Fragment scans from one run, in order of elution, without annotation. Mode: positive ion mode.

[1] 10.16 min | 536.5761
{"mz_array": [536.574,534.553,361.127,357.152,354.374,340.353,285.299,284.292,283.282,162.074,161.192,133.086,97.073,80.950],
 "intensity_array": [100,15,6,6,6,6,9,12,15,6,7,8,8,6]}

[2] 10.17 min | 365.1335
{"mz_array": [324.178,321.132,309.141,289.151,267.122,250.123,231.141,196.983,188.093,180.895,165.979,163.003,161.106,138.907],
 "intensity_array": [82,75,68,78,90,68,76,75,96,74,66,100,74,75]}

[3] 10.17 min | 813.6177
{"mz_array": [813.622,810.576,750.520,627.584,288.995,288.951,237.112,203.178,185.081,184.074,147.127,146.979,90.977,87.997],
 "intensity_array": [9,10,9,8,8,10,8,11,20,100,8,8,9,9]}

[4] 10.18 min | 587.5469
{"mz_array": [290.884,272.100,271.091,258.812,256.909,254.243,238.906,233.028,227.130,221.134,206.066,203.898,101.853,82.947],
 "intensity_array": [84,93,94,81,84,93,94,96,100,86,91,83,83,93]}

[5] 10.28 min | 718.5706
{"mz_array": [718.571,649.307,607.381,576.498,341.313,282.059,226.956,198.988,196.871,184.073,158.961,155.950,131.069,115.078],
 "intensity_array": [11,10,10,11,12,14,10,13,10,100,11,10,11,15]}

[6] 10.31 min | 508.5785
{"mz_array": [508.582,493.543,487.305,465.023,463.203,282.313,270.312,256.903,256.301,242.839,230.981,184.889,142.937,85.101],
 "intensity_array": [100,7,7,7,7,8,7,9,7,7,7,12,7,7]}

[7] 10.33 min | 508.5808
{"mz_array": [508.582,492.552,492.404,459.343,438.234,371.160,367.360,301.817,256.307,255.922,211.151,184.886,142.938,134.017],
 "intensity_array": [100,18,13,14,14,12,12,15,14,14,16,12,14,12]}

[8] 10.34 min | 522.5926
{"mz_array": [520.579,489.189,356.960,283.264,270.276,268.817,235.132,192.070,191.019,177.013,165.061,158.983,130.099,83.087],
 "intensity_array": [73,39,49,43,100,39,48,49,43,43,50,39,41,46]}

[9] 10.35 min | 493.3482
{"mz_array": [493.345,455.308,437.277,366.167,349.234,327.249,242.279,177.070,155.112,127.112,117.061,109.101,90.981,83.088],
 "intensity_array": [47,21,21,33,46,100,20,19,24,42,23,21,20,28]}

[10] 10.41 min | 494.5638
{"mz_array": [494.565,477.169,425.248,365.165,364.181,359.187,327.298,270.318,270.273,268.260,252.872,176.062,134.999,85.101],
 "intensity_array": [100,13,14,12,11,14,11,22,12,12,13,19,11,13]}

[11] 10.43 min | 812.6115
{"mz_array": [812.613,808.566,626.521,604.523,603.536,554.657,434.940,373.008,293.149,216.923,193.118,184.074,138.132,131.105],
 "intensity_array": [10,15,20,16,11,12,11,10,15,10,12,100,11,10]}

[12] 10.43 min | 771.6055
{"mz_array": [768.480,767.570,710.596,631.563,339.131,234.030,216.927,186.081,185.079,184.073,164.009,162.044,119.048,79.086],
 "intensity_array": [8,7,10,8,10,8,8,9,8,100,14,8,8,8]}

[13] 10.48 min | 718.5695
{"mz_array": [577.524,556.527,548.956,328.295,248.159,232.905,198.081,185.074,184.072,164.917,146.089,107.086,100.920,98.982],
 "intensity_array": [15,17,13,13,13,23,14,26,100,16,15,15,15,14]}

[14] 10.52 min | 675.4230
{"mz_array": [675.424,673.499,657.301,565.867,510.567,507.912,474.733,160.947,155.187,147.016,142.944,119.086,108.087,104.007],
 "intensity_array": [100,10,8,8,7,7,8,7,7,7,8,8,8,8]}

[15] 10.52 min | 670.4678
{"mz_array": [653.484,617.500,385.309,357.901,340.815,339.284,335.225,239.232,198.851,181.951,134.999,129.059,120.093,119.085],
 "intensity_array": [7,8,12,8,10,13,10,7,8,8,8,7,12,100]}

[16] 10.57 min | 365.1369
{"mz_array": [363.162,345.136,296.156,273.288,252.869,235.093,196.866,193.096,184.887,148.088,147.086,94.069,90.974,87.982],
 "intensity_array": [100,54,75,65,48,65,69,63,86,72,82,87,72,82]}

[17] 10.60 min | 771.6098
{"mz_array": [730.469,631.548,605.548,422.879,286.901,185.992,185.075,184.074,178.904,164.008,153.101,126.904,124.091,110.103],
 "intensity_array": [18,11,11,10,11,11,18,100,10,21,11,12,10,11]}

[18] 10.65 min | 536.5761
{"mz_array": [536.575,472.690,335.182,284.293,283.280,282.280,276.931,267.249,251.121,206.903,143.116,135.006,128.957,88.075],
 "intensity_array": [100,5,5,9,5,21,5,5,5,5,5,5,5,5]}

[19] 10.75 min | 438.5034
{"mz_array": [438.502,395.309,270.309,242.186,241.089,216.918,176.064,161.131,134.021,132.986,130.165,113.059,111.045,104.005],
 "intensity_array": [100,10,10,13,10,10,14,10,9,15,11,11,11,10]}

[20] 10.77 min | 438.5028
{"mz_array": [438.500,304.985,264.128,250.136,239.155,231.800,189.057,179.177,176.065,133.998,133.084,100.920,87.976,87.106],
 "intensity_array": [100,10,10,8,10,9,8,12,12,10,11,9,11,10]}

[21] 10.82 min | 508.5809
{"mz_array": [508.581,492.542,366.046,337.106,296.097,254.238,252.875,236.237,227.205,176.062,160.038,135.006,90.973,85.103],
 "intensity_array": [100,12,13,16,13,12,15,12,14,13,16,12,13,17]}

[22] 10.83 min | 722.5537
{"mz_array": [722.555,720.530,542.485,515.311,364.255,361.273,315.973,233.076,226.955,216.938,184.076,164.005,162.051,135.121],
 "intensity_array": [100,15,20,14,14,16,14,15,12,12,12,12,15,12]}

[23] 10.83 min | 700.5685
{"mz_array": [522.505,520.508,503.514,502.502,283.285,282.280,270.976,265.268,264.266,252.265,224.993,185.071,184.074,166.120],
 "intensity_array": [8,21,8,9,15,15,8,15,100,19,10,13,32,9]}

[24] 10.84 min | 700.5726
{"mz_array": [698.950,682.562,521.510,520.507,504.507,503.512,502.497,282.281,265.272,264.268,256.259,252.270,226.951,184.071],
 "intensity_array": [8,7,9,31,8,8,17,28,42,100,11,14,13,35]}

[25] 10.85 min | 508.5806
{"mz_array": [508.579,457.454,365.130,354.377,337.124,292.197,284.820,284.291,282.317,261.183,233.024,204.991,107.964,80.950],
 "intensity_array": [100,11,11,12,11,12,13,13,16,12,15,13,12,13]}

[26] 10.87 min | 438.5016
{"mz_array": [438.501,382.396,379.084,377.197,326.317,270.315,255.013,242.288,201.190,160.972,147.018,124.089,114.088,82.945],
 "intensity_array": [100,4,5,5,4,5,4,4,4,5,6,5,4,4]}

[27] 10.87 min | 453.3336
{"mz_array": [453.333,286.967,251.193,226.953,226.220,188.043,187.037,186.931,176.074,158.963,149.038,148.037,135.003,90.973],
 "intensity_array": [13,10,8,8,7,12,100,9,10,8,8,8,15,7]}

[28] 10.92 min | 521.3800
{"mz_array": [519.290,383.240,377.306,355.283,323.208,270.316,191.030,162.996,135.003,124.105,116.110,95.083,90.977,87.989],
 "intensity_array": [59,60,87,100,65,72,55,60,74,62,53,54,64,57]}

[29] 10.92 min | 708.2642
{"mz_array": [708.262,687.232,686.236,685.245,671.216,670.233,669.236,668.243,667.235,651.205,361.062,333.075,216.925,184.073],
 "intensity_array": [27,16,13,12,10,26,92,59,100,16,9,10,10,9]}

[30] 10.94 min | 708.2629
{"mz_array": [708.263,687.251,685.246,672.203,671.229,670.239,669.237,668.237,667.237,611.180,495.276,435.108,333.064,184.070],
 "intensity_array": [12,7,22,7,10,22,75,48,100,10,12,11,7,10]}

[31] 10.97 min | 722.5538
{"mz_array": [722.551,719.501,666.156,663.468,539.515,531.232,361.275,333.223,266.281,184.073,179.068,163.146,101.072,89.061],
 "intensity_array": [100,15,16,14,15,17,17,15,15,14,17,16,15,19]}

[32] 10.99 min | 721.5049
{"mz_array": [666.478,653.412,542.512,538.495,364.258,358.969,342.055,268.843,242.149,221.932,184.074,135.126,104.108,88.049],
 "intensity_array": [67,38,38,37,38,42,40,36,37,40,100,37,41,37]}

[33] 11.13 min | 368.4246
{"mz_array": [368.424,325.342,324.320,237.020,230.142,198.134,193.989,186.926,176.064,159.114,136.084,135.006,105.072,82.057],
 "intensity_array": [100,10,13,11,13,13,13,12,12,11,10,11,15,9]}

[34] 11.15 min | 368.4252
{"mz_array": [368.424,349.314,335.801,324.325,300.948,230.921,177.031,176.066,164.923,163.009,104.005,88.053,80.947,53.010],
 "intensity_array": [100,9,9,18,9,9,10,17,9,12,9,11,11,8]}

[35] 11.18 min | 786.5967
{"mz_array": [784.591,725.496,410.865,400.814,308.865,218.925,216.926,190.015,184.074,177.113,157.125,146.983,144.183,123.090],
 "intensity_array": [12,11,12,12,12,12,19,12,100,12,15,20,14,14]}

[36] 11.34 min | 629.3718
{"mz_array": [629.373,558.483,497.270,407.837,313.184,298.975,253.929,233.024,218.918,216.921,196.867,162.050,148.020,120.004],
 "intensity_array": [100,12,14,12,12,13,17,12,16,17,12,23,12,12]}

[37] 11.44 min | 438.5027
{"mz_array": [438.502,419.235,400.125,366.845,271.313,266.135,204.778,177.079,176.065,176.027,173.075,147.016,104.009,99.048],
 "intensity_array": [100,10,10,10,12,10,14,10,11,10,13,15,13,11]}

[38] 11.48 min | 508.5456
{"mz_array": [508.545,492.541,429.881,284.288,256.263,216.918,206.132,184.890,160.035,158.958,116.113,109.010,80.945,57.936],
 "intensity_array": [100,8,6,9,33,5,8,9,7,5,5,6,6,5]}

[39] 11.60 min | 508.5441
{"mz_array": [508.545,465.178,340.256,312.372,298.301,286.308,284.292,278.959,256.297,256.263,181.026,176.076,130.061,90.989],
 "intensity_array": [100,3,3,3,4,3,14,2,2,11,3,4,3,3]}

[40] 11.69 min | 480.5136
{"mz_array": [480.512,477.422,337.110,318.991,267.109,254.798,226.950,184.896,184.002,124.934,121.079,120.989,120.834,90.977],
 "intensity_array": [100,12,13,12,12,12,19,14,13,12,13,13,12,29]}

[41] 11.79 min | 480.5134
{"mz_array": [480.515,477.168,449.706,354.684,285.306,259.285,257.272,256.263,240.269,228.232,176.067,102.095,89.078,88.073],
 "intensity_array": [100,3,4,3,3,4,4,17,3,10,3,4,4,3]}

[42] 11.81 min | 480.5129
{"mz_array": [480.514,328.317,310.354,299.318,270.289,257.266,256.259,254.289,228.231,210.060,204.912,158.145,110.104,85.103],
 "intensity_array": [100,4,4,5,5,7,12,4,15,4,4,4,4,5]}

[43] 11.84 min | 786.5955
{"mz_array": [578.537,542.492,496.435,441.223,439.329,241.203,207.994,185.130,185.074,184.074,175.069,147.016,120.962,90.975],
 "intensity_array": [13,12,11,14,13,12,12,13,15,100,10,13,14,13]}

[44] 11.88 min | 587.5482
{"mz_array": [587.549,545.385,530.516,519.257,438.397,421.273,285.226,218.919,213.088,184.887,162.051,158.966,102.136,87.082],
 "intensity_array": [100,9,9,12,9,10,8,8,9,9,8,9,11,10]}

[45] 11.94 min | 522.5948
{"mz_array": [522.595,480.516,382.210,381.317,235.968,216.920,184.884,162.048,160.083,158.996,137.004,133.089,106.060,90.979],
 "intensity_array": [100,11,12,10,12,12,16,12,10,13,11,10,12,12]}

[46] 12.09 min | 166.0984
{"mz_array": [149.103,126.146,125.092,124.087,122.084,116.047,107.061,106.079,103.058,95.069,91.055,80.998],
 "intensity_array": [13,6,9,100,11,16,15,11,9,20,15,5]}

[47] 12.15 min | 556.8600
{"mz_array": [508.538,341.288,330.988,311.298,295.896,283.261,226.950,216.919,205.895,158.963,152.963,145.938,90.991,89.059],
 "intensity_array": [38,41,46,51,38,38,49,100,33,36,34,33,39,39]}

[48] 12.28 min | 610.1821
{"mz_array": [418.989,357.067,356.067,355.069,344.973,303.023,300.063,299.061,287.005,286.008,285.009,281.056,239.095,167.056],
 "intensity_array": [21,24,41,100,22,14,19,46,26,15,36,19,49,39]}

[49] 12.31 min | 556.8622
{"mz_array": [541.133,527.116,509.556,501.418,359.211,311.294,288.286,284.824,283.266,233.022,216.923,206.893,200.863,178.120],
 "intensity_array": [69,62,76,79,70,79,66,66,73,72,100,81,64,69]}

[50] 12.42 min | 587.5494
{"mz_array": [587.549,434.075,391.190,275.112,255.052,233.023,219.093,216.919,184.985,171.021,158.967,143.049,120.989,90.976],
 "intensity_array": [100,9,7,8,7,12,7,14,7,7,7,8,7,9]}

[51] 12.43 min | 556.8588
{"mz_array": [369.035,317.874,309.134,299.312,270.281,236.039,216.924,210.061,158.963,147.016,134.029,132.993,120.009,90.976],
 "intensity_array": [65,54,56,54,56,60,79,56,100,56,66,57,54,91]}

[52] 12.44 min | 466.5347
{"mz_array": [466.536,464.284,454.840,409.164,329.891,272.327,226.098,184.801,176.064,162.999,162.049,135.004,134.953,112.888],
 "intensity_array": [100,8,10,7,7,7,9,8,9,9,10,9,8,8]}

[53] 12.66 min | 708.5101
{"mz_array": [708.513,664.455,663.453,639.499,609.400,608.396,607.388,553.333,552.335,551.328,496.270,495.264,439.207,226.950],
 "intensity_array": [17,41,80,11,17,65,100,12,29,75,29,80,14,10]}

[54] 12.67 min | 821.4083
{"mz_array": [687.718,687.437,686.440,685.432,672.569,493.243,364.045,184.075,162.104,161.109,158.150,156.139,155.121,154.123],
 "intensity_array": [9,19,29,100,9,8,8,14,19,10,9,18,10,10]}

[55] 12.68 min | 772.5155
{"mz_array": [741.550,313.047,176.064,161.083,113.105,113.072,111.093,111.073,110.072,109.076,108.081,108.066,104.122,97.062],
 "intensity_array": [7,8,8,8,8,8,29,14,100,26,18,8,8,9]}

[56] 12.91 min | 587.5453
{"mz_array": [587.543,358.987,325.212,245.056,240.148,233.024,216.922,190.014,185.894,176.064,158.970,157.017,148.936,90.975],
 "intensity_array": [100,15,13,15,15,19,31,16,20,20,13,14,13,17]}

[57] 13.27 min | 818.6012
{"mz_array": [818.594,759.587,759.534,666.489,630.545,422.915,411.852,410.857,352.901,218.922,207.994,185.075,184.075,146.982],
 "intensity_array": [23,7,20,9,8,8,9,8,12,11,7,13,100,15]}

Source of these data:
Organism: Homo sapiens
MS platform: maXis
Method: maXis
Clinical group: cystic fibrosis
Material: sputum
Dataset: Drug Metabolism Demo Data
MassIVE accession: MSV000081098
